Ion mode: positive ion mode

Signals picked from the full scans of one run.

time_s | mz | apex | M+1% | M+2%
1063 | 588.530 | 1.3e2 | - | -
1063 | 480.422 | 1.3e2 | - | -
1063 | 490.410 | 1.3e2 | - | -
1063 | 395.328 | 1.1e2 | - | -
1063 | 669.555 | 9.6e1 | - | -
1063 | 637.520 | 7.4e1 | - | -
1063 | 229.138 | 4.7e1 | - | -
1064 | 610.608 | 1.4e2 | 42 | -
1064 | 627.519 | 1.3e2 | - | -
1064 | 579.550 | 1.3e2 | - | -
1064 | 217.102 | 1.2e2 | - | -
1064 | 685.571 | 1.1e2 | - | -
1064 | 466.413 | 1.1e2 | - | -
1064 | 683.567 | 7.7e1 | - | -
1064 | 444.337 | 5.9e1 | - | -
1064 | 648.617 | 1.4e2 | - | -
1064 | 467.410 | 1.4e2 | - | -
1064 | 698.607 | 1.3e2 | - | -
1064 | 629.524 | 1.3e2 | - | -
1064 | 660.624 | 1.2e2 | - | -
1064 | 464.400 | 1.1e2 | - | -
1064 | 397.340 | 1.1e2 | - | -
1064 | 537.499 | 1.1e2 | - | -
1064 | 712.600 | 9.5e1 | - | -
1064 | 526.528 | 7.9e1 | - | -
1064 | 436.363 | 7.5e1 | - | -
1064 | 567.561 | 6.7e1 | - | -
1064 | 772.616 | 6.0e1 | - | -
1064 | 215.121 | 6.0e1 | - | -
1064 | 432.336 | 5.8e1 | - | -
1064 | 840.643 | 4.7e1 | - | -
1064 | 426.376 | 4.3e1 | - | -
1065 | 273.163 | 1.3e2 | - | -
1065 | 582.576 | 1.2e2 | - | -
1065 | 596.603 | 1.1e2 | - | -
1065 | 411.351 | 1.1e2 | - | -
1065 | 335.273 | 1.1e2 | - | -
1065 | 462.380 | 8.8e1 | - | -
1065 | 625.520 | 8.8e1 | - | -
1065 | 658.615 | 8.6e1 | - | -
1065 | 675.529 | 8.1e1 | - | -
1065 | 422.354 | 8.0e1 | - | -
1065 | 486.384 | 7.7e1 | - | -
1065 | 644.487 | 7.0e1 | - | -
1065 | 456.426 | 5.1e1 | - | -
1065 | 708.718 | 4.6e1 | - | -
1065 | 504.429 | 1.4e2 | - | -
1065 | 532.462 | 1.3e2 | - | -
1065 | 597.483 | 1.3e2 | - | -
1065 | 640.546 | 1.3e2 | - | -
1065 | 492.431 | 1.2e2 | - | -
1065 | 664.650 | 1.1e2 | - | -
1065 | 516.429 | 9.7e1 | - | -
1065 | 462.387 | 8.8e1 | - | -
1065 | 511.387 | 8.7e1 | - | -
1065 | 525.404 | 8.6e1 | - | -
1065 | 539.422 | 8.5e1 | - | -
1065 | 635.609 | 8.4e1 | - | -
1065 | 692.678 | 8.1e1 | - | -
1065 | 322.290 | 6.9e1 | - | -
1065 | 434.360 | 6.8e1 | - | -
1065 | 367.313 | 5.9e1 | - | -
1065 | 711.601 | 5.9e1 | - | -
1065 | 338.338 | 5.5e1 | - | -
1065 | 555.567 | 4.6e1 | - | -
1065 | 406.318 | 3.8e1 | - | -
1066 | 560.486 | 1.3e2 | - | -
1066 | 506.445 | 1.3e2 | - | -
1066 | 480.428 | 1.2e2 | - | -
1066 | 437.374 | 1.2e2 | - | -
1066 | 431.327 | 1.2e2 | - | -
1066 | 584.476 | 1.1e2 | - | -
1066 | 483.436 | 1.1e2 | - | -
1066 | 657.562 | 1.1e2 | - | -
1066 | 547.482 | 1.1e2 | - | -
1066 | 655.554 | 1.0e2 | - | -
1066 | 488.394 | 9.5e1 | - | -
1066 | 393.314 | 9.1e1 | - | -
1066 | 470.449 | 7.1e1 | - | -
1066 | 457.342 | 7.0e1 | - | -
1066 | 291.247 | 6.0e1 | - | -
1066 | 598.612 | 5.6e1 | - | -
1066 | 467.324 | 4.4e1 | - | -
1066 | 617.478 | 1.4e2 | - | -
1066 | 438.373 | 1.3e2 | - | -
1066 | 518.443 | 1.3e2 | - | -
1066 | 407.327 | 1.3e2 | - | -
1066 | 409.345 | 1.2e2 | - | -
1066 | 435.358 | 1.2e2 | - | -
1066 | 558.474 | 1.2e2 | - | -
1066 | 595.486 | 1.1e2 | - | -
1066 | 644.599 | 1.1e2 | - | -
1066 | 423.348 | 1.0e2 | - | -
1066 | 653.535 | 9.9e1 | - | -
1066 | 474.378 | 9.4e1 | - | -
1066 | 760.572 | 7.3e1 | - | -
1066 | 460.362 | 7.3e1 | - | -
1066 | 436.368 | 6.8e1 | - | -
1066 | 427.387 | 6.2e1 | - | -
1066 | 336.288 | 6.0e1 | - | -
1066 | 413.366 | 5.7e1 | - | -
1067 | 549.493 | 1.4e2 | - | -
1067 | 494.441 | 1.4e2 | - | -
1067 | 658.509 | 1.3e2 | - | -
1067 | 443.329 | 1.2e2 | - | -
1067 | 610.618 | 1.1e2 | - | -
1067 | 525.498 | 9.3e1 | - | -
1067 | 391.286 | 8.7e1 | - | -
1067 | 702.684 | 6.8e1 | - | -
1067 | 484.820 | 6.8e1 | - | -
1067 | 610.178 | 7.9e1 | - | -
1068 | 638.633 | 9.7e1 | - | -
1069 | 445.788 | 1.3e2 | - | -
1069 | 104.009 | 1.3e2 | - | -
1069 | 115.966 | 1.2e2 | - | -
1069 | 422.785 | 9.0e1 | - | -
1070 | 137.967 | 5.8e1 | - | -
1070 | 224.988 | 4.9e1 | - | -
1071 | 270.884 | 8.9e1 | - | -
1071 | 148.933 | 8.1e1 | - | -
1071 | 170.963 | 7.5e1 | - | -
1072 | 199.980 | 9.4e1 | - | -
1072 | 155.979 | 6.5e1 | - | -
1072 | 165.982 | 5.9e1 | - | -
1072 | 158.002 | 1.4e2 | - | -
1072 | 300.891 | 1.3e2 | - | -
1072 | 190.978 | 1.1e2 | - | -
1072 | 112.959 | 5.7e1 | - | -
1072 | 111.519 | 3.9e1 | - | -
1073 | 171.991 | 1.1e2 | - | -
1073 | 130.007 | 1.0e2 | - | -
1073 | 277.858 | 8.1e1 | - | -
1073 | 184.986 | 6.9e1 | - | -
1073 | 326.873 | 6.4e1 | - | -
1073 | 163.992 | 5.8e1 | - | -
1073 | 336.876 | 3.8e1 | - | -
1073 | 289.851 | 1.0e2 | - | -
1073 | 125.958 | 8.4e1 | - | -
1073 | 109.021 | 4.2e1 | - | -
1073 | 153.003 | 4.0e1 | - | -
1073 | 292.853 | 3.4e1 | - | -
1074 | 169.976 | 1.0e2 | - | -
1074 | 156.968 | 8.9e1 | - | -
1074 | 126.962 | 5.0e1 | - | -
1074 | 140.956 | 4.8e1 | - | -
1074 | 309.870 | 3.9e1 | - | -
1074 | 109.018 | 3.9e1 | - | -
1074 | 110.519 | 8.0e1 | - | -
1074 | 102.013 | 5.4e1 | - | -
1074 | 187.964 | 3.3e1 | - | -
1075 | 277.861 | 7.5e1 | - | -
1075 | 305.872 | 7.1e1 | - | -
1075 | 146.975 | 5.3e1 | - | -
1075 | 109.959 | 3.9e1 | - | -
1076 | 304.885 | 1.2e2 | - | -
1076 | 199.986 | 4.5e1 | - | -
1076 | 165.985 | 4.4e1 | - | -
1076 | 131.972 | 3.7e1 | - | -
1076 | 297.877 | 1.2e2 | - | -
1076 | 254.854 | 8.6e1 | - | -
1076 | 271.878 | 6.9e1 | - | -
1076 | 371.783 | 5.2e1 | - | -
1076 | 138.995 | 5.2e1 | - | -
1076 | 512.818 | 3.4e1 | - | -
1077 | 147.967 | 9.9e1 | 15 | -
1077 | 184.982 | 7.2e1 | - | -
1077 | 155.989 | 6.2e1 | - | -
1077 | 597.640 | 3.2e1 | - | -
1077 | 275.882 | 1.1e2 | - | -
1077 | 453.775 | 7.4e1 | - | -
1077 | 127.966 | 3.4e1 | - | -
1078 | 114.966 | 1.3e2 | - | -
1078 | 152.995 | 4.6e1 | - | -
1078 | 183.983 | 6.8e1 | - | -
1078 | 123.954 | 4.8e1 | - | -
1078 | 288.885 | 4.5e1 | - | -
1078 | 260.875 | 4.3e1 | - | -
1078 | 143.039 | 3.5e1 | - | -
1078 | 525.716 | 3.5e1 | - | -
1079 | 509.709 | 4.7e1 | - | -
1080 | 480.712 | 6.9e1 | - | -
1080 | 276.891 | 6.3e1 | - | -
1081 | 408.781 | 1.2e2 | - | -
1081 | 143.960 | 6.7e1 | - | -
1081 | 300.889 | 6.1e1 | - | -
1081 | 180.988 | 5.0e1 | - | -
1081 | 289.867 | 3.9e1 | - | -
1081 | 481.718 | 3.7e1 | - | -
1081 | 142.961 | 1.3e2 | - | -
1081 | 256.873 | 8.4e1 | - | -
1081 | 247.940 | 6.2e1 | - | -
1082 | 126.963 | 4.4e1 | - | -
1082 | 230.881 | 3.3e1 | - | -
1082 | 275.887 | 6.8e1 | - | -
1082 | 288.890 | 5.5e1 | - | -
1082 | 140.956 | 4.7e1 | - | -
1082 | 244.866 | 4.4e1 | - | -
1083 | 363.786 | 1.2e2 | - | -
1083 | 145.928 | 4.0e1 | - | -
1083 | 597.630 | 3.3e1 | - | -
1083 | 143.042 | 3.3e1 | - | -
1083 | 318.786 | 7.0e1 | - | -
1084 | 259.885 | 9.4e1 | - | -
1084 | 263.866 | 5.3e1 | - | -
1084 | 140.997 | 3.4e1 | - | -
1084 | 305.891 | 3.5e1 | - | -
1086 | 263.862 | 5.0e1 | - | -
1088 | 408.786 | 6.5e1 | - | -
1089 | 171.993 | 4.5e1 | - | -
1089 | 247.937 | 3.5e1 | - | -
1089 | 275.886 | 3.8e1 | - | -
1089 | 126.967 | 3.3e1 | - | -
1090 | 295.881 | 4.1e1 | - | -
1090 | 145.930 | 5.7e1 | - | -
1091 | 276.893 | 3.9e1 | - | -
1091 | 115.965 | 4.6e1 | - | -
1091 | 145.927 | 4.1e1 | - | -
1093 | 139.963 | 9.1e1 | - | -
1096 | 186.955 | 7.2e1 | - | -
1097 | 154.990 | 4.9e1 | - | -
1100 | 256.864 | 3.3e1 | - | -
1101 | 149.951 | 3.9e1 | - | -
1104 | 263.860 | 3.5e1 | - | -
1105 | 258.878 | 6.2e1 | - | -
1110 | 139.964 | 4.3e1 | - | -
1114 | 186.955 | 4.1e1 | - | -
1116 | 145.930 | 5.0e1 | - | -
1117 | 146.937 | 3.9e1 | - | -
1123 | 139.968 | 3.6e1 | - | -
1130 | 186.951 | 3.4e1 | - | -
1132 | 145.929 | 5.0e1 | - | -
1134 | 158.001 | 3.2e1 | - | -
1136 | 143.958 | 5.5e1 | - | -
1139 | 145.927 | 4.4e1 | - | -
1143 | 145.930 | 4.8e1 | - | -
1148 | 117.934 | 5.9e1 | - | -
1154 | 143.958 | 4.3e1 | - | -
1158 | 145.927 | 5.3e1 | - | -
1160 | 158.961 | 8.0e1 | - | -
1162 | 146.938 | 3.9e1 | - | -
